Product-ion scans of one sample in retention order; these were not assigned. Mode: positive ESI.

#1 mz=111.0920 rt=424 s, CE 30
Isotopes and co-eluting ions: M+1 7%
70.0653 230
111.0919 999

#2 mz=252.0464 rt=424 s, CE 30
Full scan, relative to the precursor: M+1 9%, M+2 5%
86.0520 442
177.0354 514
199.0020 999

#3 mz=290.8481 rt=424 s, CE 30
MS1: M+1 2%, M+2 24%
122.9248 999
206.8864 87

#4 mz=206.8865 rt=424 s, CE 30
122.9248 999

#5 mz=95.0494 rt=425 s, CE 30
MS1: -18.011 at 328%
67.0546 124
95.0494 999

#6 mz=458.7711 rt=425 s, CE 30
122.9248 999
206.8865 548
290.8470 70

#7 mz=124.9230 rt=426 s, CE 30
60.3488 957
60.5658 921
91.7211 999

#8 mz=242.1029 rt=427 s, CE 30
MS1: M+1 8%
110.0603 999

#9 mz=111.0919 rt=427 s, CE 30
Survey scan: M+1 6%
70.0653 209
111.0919 999

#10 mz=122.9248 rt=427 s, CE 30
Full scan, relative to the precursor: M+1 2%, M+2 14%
77.1098 986
78.9550 999
89.0166 907
121.0128 843

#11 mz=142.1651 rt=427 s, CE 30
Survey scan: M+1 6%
96.1594 999
142.1653 30

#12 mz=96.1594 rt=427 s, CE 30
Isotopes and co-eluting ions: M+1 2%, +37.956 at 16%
79.0541 183
81.0573 999

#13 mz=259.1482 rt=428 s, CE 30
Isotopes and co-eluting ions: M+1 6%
61.7886 739
63.6117 878
66.5231 999
128.5618 918
181.7129 740
191.0820 835
201.0875 913

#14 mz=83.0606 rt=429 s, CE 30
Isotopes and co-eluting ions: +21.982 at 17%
56.0499 28
83.0606 999

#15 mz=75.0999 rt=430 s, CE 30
75.0999 999

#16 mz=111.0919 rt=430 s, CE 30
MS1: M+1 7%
70.0654 215
111.0919 999

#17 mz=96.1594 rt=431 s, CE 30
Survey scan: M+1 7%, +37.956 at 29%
68.0497 161
79.0542 232
81.0575 999

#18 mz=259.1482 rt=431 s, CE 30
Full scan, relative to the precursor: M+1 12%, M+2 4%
84.3988 132
94.7651 146
126.0663 209
152.6659 160
160.0791 121
183.4637 163
196.8963 999
228.3460 144

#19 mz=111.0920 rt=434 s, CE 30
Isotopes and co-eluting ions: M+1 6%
70.0653 220
111.0919 999

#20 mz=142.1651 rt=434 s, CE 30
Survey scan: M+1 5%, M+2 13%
51.0770 218
86.0909 213
86.0966 999
96.0530 449

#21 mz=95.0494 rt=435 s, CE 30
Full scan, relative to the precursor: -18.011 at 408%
53.0392 76
95.0495 999

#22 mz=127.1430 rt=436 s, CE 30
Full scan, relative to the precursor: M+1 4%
127.1149 5
127.1201 6
127.1430 999
127.1650 7

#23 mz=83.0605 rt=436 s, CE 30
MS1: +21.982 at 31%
56.0499 13
83.0606 999

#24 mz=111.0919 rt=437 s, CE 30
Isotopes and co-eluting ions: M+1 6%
70.0653 211
111.0919 999

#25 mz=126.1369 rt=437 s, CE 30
77.0460 6
126.1368 999

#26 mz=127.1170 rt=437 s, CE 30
66.1156 369
68.1297 999

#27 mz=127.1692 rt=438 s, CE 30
66.1156 349
68.1297 999
127.1663 48

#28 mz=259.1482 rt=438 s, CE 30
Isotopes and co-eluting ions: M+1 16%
67.6324 709
164.6563 999

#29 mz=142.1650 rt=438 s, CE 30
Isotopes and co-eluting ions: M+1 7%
86.0962 422
96.0525 298
117.9186 175
142.1652 999

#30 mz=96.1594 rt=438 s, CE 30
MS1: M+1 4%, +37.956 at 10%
60.0748 108
62.0890 999
79.0542 99
81.0573 648

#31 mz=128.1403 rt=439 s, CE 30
66.1156 310
67.1189 387
68.1297 849
69.1268 145
69.1330 999

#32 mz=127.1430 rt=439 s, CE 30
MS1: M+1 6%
66.1156 70
68.1297 195
127.1431 999

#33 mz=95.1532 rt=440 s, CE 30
53.0389 766
67.0545 999

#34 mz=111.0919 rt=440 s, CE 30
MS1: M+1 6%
70.0653 223
111.0919 999

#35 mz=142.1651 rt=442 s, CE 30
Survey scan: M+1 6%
61.9695 220
86.0963 999
96.0525 473
112.9927 241

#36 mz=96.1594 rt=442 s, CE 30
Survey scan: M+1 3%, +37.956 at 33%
62.0890 250
73.9267 129
80.0497 184
81.0575 999

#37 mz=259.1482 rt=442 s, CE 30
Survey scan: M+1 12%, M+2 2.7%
64.3303 827
67.0139 999
77.2880 940

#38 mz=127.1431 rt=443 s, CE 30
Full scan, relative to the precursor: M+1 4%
66.1156 69
68.1297 186
127.1431 999

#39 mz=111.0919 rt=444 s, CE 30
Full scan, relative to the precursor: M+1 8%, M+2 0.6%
70.0653 228
111.0919 999

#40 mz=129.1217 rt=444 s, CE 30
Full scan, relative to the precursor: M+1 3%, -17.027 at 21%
100.0952 49
112.0951 999
129.1217 321

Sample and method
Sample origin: Homo sapiens
MS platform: Thermo Q Exactive Plus Orbitrap
Study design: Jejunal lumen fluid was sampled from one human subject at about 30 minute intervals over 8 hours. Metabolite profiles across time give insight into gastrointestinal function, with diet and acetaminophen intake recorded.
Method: HILIC, positive mode
Material: jejunum lumen supernatant
Time: time point 12
Run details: factor: Time point 12
Data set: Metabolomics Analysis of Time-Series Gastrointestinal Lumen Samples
